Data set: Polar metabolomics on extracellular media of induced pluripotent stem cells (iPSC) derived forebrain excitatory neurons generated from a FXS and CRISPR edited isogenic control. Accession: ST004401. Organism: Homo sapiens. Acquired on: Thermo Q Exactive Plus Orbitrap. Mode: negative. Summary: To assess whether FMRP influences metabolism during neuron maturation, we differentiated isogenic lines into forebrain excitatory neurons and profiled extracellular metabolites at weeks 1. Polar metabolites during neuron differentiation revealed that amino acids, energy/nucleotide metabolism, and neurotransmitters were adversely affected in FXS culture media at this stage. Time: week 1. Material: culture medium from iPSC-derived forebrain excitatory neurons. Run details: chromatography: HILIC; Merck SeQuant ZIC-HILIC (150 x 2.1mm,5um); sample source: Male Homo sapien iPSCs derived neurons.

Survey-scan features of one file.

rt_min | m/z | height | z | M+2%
5.90 | 155.035 | 1.5e5 | - | -
5.90 | 148.062 | 1.2e5 | - | -
5.90 | 108.032 | 9.3e4 | - | -
5.90 | 170.046 | 9.3e4 | - | -
5.90 | 310.097 | 7.0e4 | - | -
5.90 | 162.055 | 6.6e4 | - | -
5.90 | 236.079 | 6.1e4 | - | -
5.90 | 108.044 | 6.0e4 | - | -
5.91 | 273.111 | 3.6e4 | - | -
5.93 | 156.056 | 2.1e5 | - | -
5.93 | 191.057 | 2.0e5 | - | -
5.93 | 191.093 | 1.9e5 | - | -
5.93 | 135.030 | 1.8e5 | - | -
5.93 | 174.066 | 1.8e5 | - | -
5.93 | 159.030 | 1.8e5 | - | -
5.93 | 100.039 | 1.7e5 | - | -
5.93 | 164.082 | 1.6e5 | - | -
5.93 | 147.030 | 1.5e5 | - | -
5.93 | 211.073 | 1.5e5 | - | -
5.93 | 188.093 | 1.5e5 | - | -
5.93 | 199.073 | 1.5e5 | - | -
5.93 | 120.019 | 1.4e5 | - | -
5.93 | 142.040 | 1.4e5 | - | -
5.93 | 158.035 | 1.4e5 | - | -
5.93 | 138.030 | 1.3e5 | - | -
5.93 | 242.104 | 1.2e5 | - | -
5.93 | 205.073 | 1.2e5 | - | -
5.93 | 151.050 | 1.2e5 | - | -
5.93 | 172.051 | 1.1e5 | - | -
5.93 | 176.082 | 1.0e5 | - | -
5.93 | 237.129 | 1.0e5 | - | -
5.93 | 223.073 | 1.0e5 | - | -
5.93 | 144.019 | 9.6e4 | - | -
5.93 | 224.094 | 9.5e4 | - | -
5.93 | 255.100 | 9.2e4 | - | -
5.93 | 227.105 | 9.0e4 | - | -
5.93 | 149.054 | 8.9e4 | - | -
5.93 | 79.029 | 8.7e4 | - | -
5.93 | 197.082 | 8.7e4 | - | -
5.93 | 122.071 | 8.5e4 | - | -
5.93 | 180.077 | 8.1e4 | - | -
5.93 | 94.040 | 8.1e4 | - | -
5.93 | 226.110 | 8.0e4 | - | -
5.93 | 259.095 | 7.0e4 | - | -
5.93 | 181.051 | 6.3e4 | - | -
5.93 | 141.066 | 6.0e4 | - | -
5.93 | 281.115 | 5.8e4 | - | -
5.93 | 242.068 | 5.3e4 | - | -
5.93 | 337.017 | 5.3e4 | - | -
5.93 | 250.085 | 5.1e4 | - | -
5.93 | 294.111 | 5.1e4 | - | -
5.93 | 254.105 | 4.5e4 | - | -
5.93 | 231.100 | 4.2e4 | - | -
5.93 | 283.096 | 3.9e4 | - | -
5.93 | 270.112 | 3.6e4 | - | -
5.93 | 769.210 | 3.5e4 | - | -
5.93 | 296.127 | 3.4e4 | - | -
5.93 | 265.121 | 3.4e4 | - | -
5.95 | 154.057 | 1.7e5 | - | -
5.95 | 735.268 | 7.4e4 | - | -
5.95 | 212.057 | 6.9e4 | - | -
5.95 | 205.089 | 5.5e4 | - | -
5.96 | 548.196 | 1.8e5 | 1 | -
5.97 | 201.078 | 2.0e5 | - | -
5.97 | 130.102 | 1.3e5 | - | -
5.97 | 215.093 | 9.5e4 | - | -
5.97 | 115.029 | 8.6e4 | - | -
5.97 | 237.206 | 7.6e4 | - | -
5.97 | 159.092 | 7.1e4 | - | -
5.97 | 513.146 | 5.6e4 | 1 | -
5.97 | 157.086 | 5.0e4 | - | -
5.97 | 265.050 | 3.8e4 | - | -
5.97 | 256.085 | 3.6e4 | - | -
5.97 | 284.126 | 3.4e4 | - | -
5.98 | 530.291 | 3.5e4 | - | -
6.00 | 134.071 | 1.8e5 | - | -
6.00 | 142.065 | 1.4e5 | - | -
6.00 | 139.050 | 1.2e5 | - | -
6.00 | 132.019 | 1.2e5 | - | -
6.00 | 204.079 | 8.9e4 | - | -
6.00 | 115.014 | 7.5e4 | - | -
6.00 | 419.043 | 5.1e4 | - | -
6.00 | 227.093 | 5.0e4 | - | -
6.00 | 186.055 | 4.9e4 | - | -
6.00 | 168.049 | 4.7e4 | - | -
6.00 | 174.041 | 4.4e4 | - | -
6.00 | 518.220 | 4.1e4 | - | -
6.00 | 103.039 | 4.0e4 | - | -
6.00 | 127.014 | 3.8e4 | - | -
6.00 | 268.069 | 3.1e4 | - | -
6.00 | 367.062 | 3.8e4 | - | -
6.02 | 603.235 | 1.8e5 | 1 | -
6.02 | 757.254 | 8.0e4 | - | -
6.02 | 141.030 | 4.4e4 | - | -
6.03 | 448.180 | 2.5e5 | - | -
6.03 | 489.035 | 5.3e4 | 1 | -
6.03 | 407.173 | 3.8e4 | - | -
6.05 | 76.003 | 1.2e5 | - | -
6.05 | 723.245 | 5.6e4 | - | -
6.05 | 151.039 | 5.0e4 | - | -
6.05 | 72.008 | 4.2e4 | - | -
6.05 | 94.037 | 4.2e4 | - | -
6.05 | 215.056 | 3.8e4 | - | -
6.05 | 226.068 | 3.9e4 | - | -
6.05 | 674.252 | 3.0e4 | 1 | -
6.05 | 406.903 | 3.0e4 | - | -
6.07 | 114.018 | 2.1e5 | - | -
6.07 | 689.236 | 7.9e4 | 1 | -
6.07 | 97.003 | 6.5e4 | - | -
6.07 | 116.034 | 6.5e4 | - | -
6.07 | 95.060 | 5.9e4 | - | -
6.07 | 155.045 | 5.2e4 | - | -
6.07 | 139.061 | 4.5e4 | - | -
6.07 | 189.089 | 4.5e4 | - | -
6.07 | 84.044 | 3.9e4 | - | -
6.07 | 217.062 | 3.8e4 | - | -
6.07 | 352.064 | 3.3e4 | - | -
6.07 | 242.115 | 3.3e4 | - | -
6.07 | 220.101 | 3.2e4 | - | -
6.07 | 285.111 | 3.1e4 | - | -
6.07 | 416.098 | 6.7e4 | 1 | -
6.07 | 383.056 | 4.2e4 | - | -
6.07 | 579.208 | 3.2e4 | - | -
6.09 | 429.155 | 2.4e5 | 1 | -
6.09 | 158.060 | 1.6e5 | - | -
6.09 | 146.045 | 1.3e5 | - | -
6.09 | 414.171 | 9.0e4 | 1 | -
6.09 | 215.023 | 4.4e4 | - | -
6.09 | 259.040 | 4.3e4 | - | -
6.09 | 485.146 | 3.8e4 | - | -
6.09 | 149.082 | 3.5e4 | - | -
6.10 | 261.088 | 3.8e4 | - | -
6.10 | 655.227 | 3.5e4 | 1 | -
6.12 | 365.136 | 1.1e5 | 1 | -
6.12 | 377.048 | 5.8e4 | 1 | -
6.12 | 538.206 | 5.4e4 | - | -
6.12 | 157.076 | 4.8e4 | - | -
6.12 | 130.050 | 4.3e4 | - | -
6.12 | 124.990 | 3.7e4 | - | -
6.12 | 295.050 | 3.6e4 | - | -
6.12 | 126.091 | 3.1e4 | - | -
6.12 | 341.120 | 1.0e5 | - | -
6.12 | 451.137 | 4.4e4 | 1 | -
6.14 | 144.045 | 2.1e5 | - | -
6.14 | 93.044 | 9.1e4 | - | -
6.14 | 106.048 | 3.7e4 | - | -
6.14 | 168.041 | 3.5e4 | - | -
6.14 | 130.101 | 3.2e4 | - | -
6.15 | 288.060 | 5.3e4 | 1 | -
6.17 | 265.057 | 9.1e4 | - | -
6.17 | 234.135 | 8.7e4 | 1 | -
6.17 | 299.066 | 6.4e4 | - | -
6.17 | 174.055 | 6.1e4 | - | -
6.19 | 130.081 | 1.1e5 | - | -
6.19 | 139.006 | 5.5e4 | - | -
6.19 | 363.102 | 2.9e4 | - | -
6.21 | 203.013 | 4.1e4 | - | -
6.21 | 365.038 | 3.7e4 | - | -
6.21 | 123.901 | 3.0e4 | - | -
6.24 | 169.051 | 1.3e5 | - | -
6.24 | 176.057 | 9.6e4 | - | -
6.24 | 132.039 | 8.8e4 | - | -
6.24 | 158.054 | 7.7e4 | - | -
6.24 | 192.066 | 5.6e4 | - | -
6.24 | 121.059 | 5.4e4 | - | -
6.24 | 165.041 | 5.2e4 | - | -
6.24 | 115.002 | 5.2e4 | - | -
6.24 | 134.054 | 4.9e4 | - | -
6.24 | 248.079 | 4.5e4 | - | -
6.24 | 77.968 | 4.5e4 | - | -
6.24 | 141.020 | 4.0e4 | - | -
6.24 | 129.018 | 3.9e4 | - | -
6.24 | 135.038 | 3.9e4 | - | -
6.24 | 280.131 | 3.6e4 | - | -
6.24 | 208.062 | 3.6e4 | - | -
6.24 | 84.044 | 3.4e4 | - | -
6.24 | 94.971 | 3.2e4 | - | -
6.24 | 331.029 | 3.2e4 | - | -
6.24 | 102.018 | 3.1e4 | - | -
6.26 | 117.020 | 1.5e5 | - | -
6.26 | 185.046 | 8.8e4 | - | -
6.26 | 172.070 | 7.5e4 | - | -
6.26 | 182.056 | 6.1e4 | - | -
6.26 | 96.044 | 5.2e4 | - | -
6.26 | 195.067 | 5.1e4 | - | -
6.26 | 170.071 | 3.6e4 | - | -
6.26 | 160.039 | 3.6e4 | - | -
6.26 | 124.039 | 3.6e4 | - | -
6.26 | 240.143 | 3.0e4 | - | -
6.29 | 168.049 | 6.3e4 | - | -
6.29 | 96.968 | 3.9e4 | - | -
6.29 | 130.929 | 3.7e4 | - | -
6.31 | 305.032 | 1.1e5 | 1 | -
6.31 | 130.081 | 7.7e4 | - | -
6.31 | 113.023 | 5.7e4 | - | -
6.31 | 211.097 | 4.4e4 | - | -
6.33 | 134.071 | 1.7e5 | - | -
6.33 | 116.927 | 1.6e5 | - | -
6.33 | 98.035 | 1.0e5 | - | -
6.33 | 104.024 | 9.4e4 | - | -
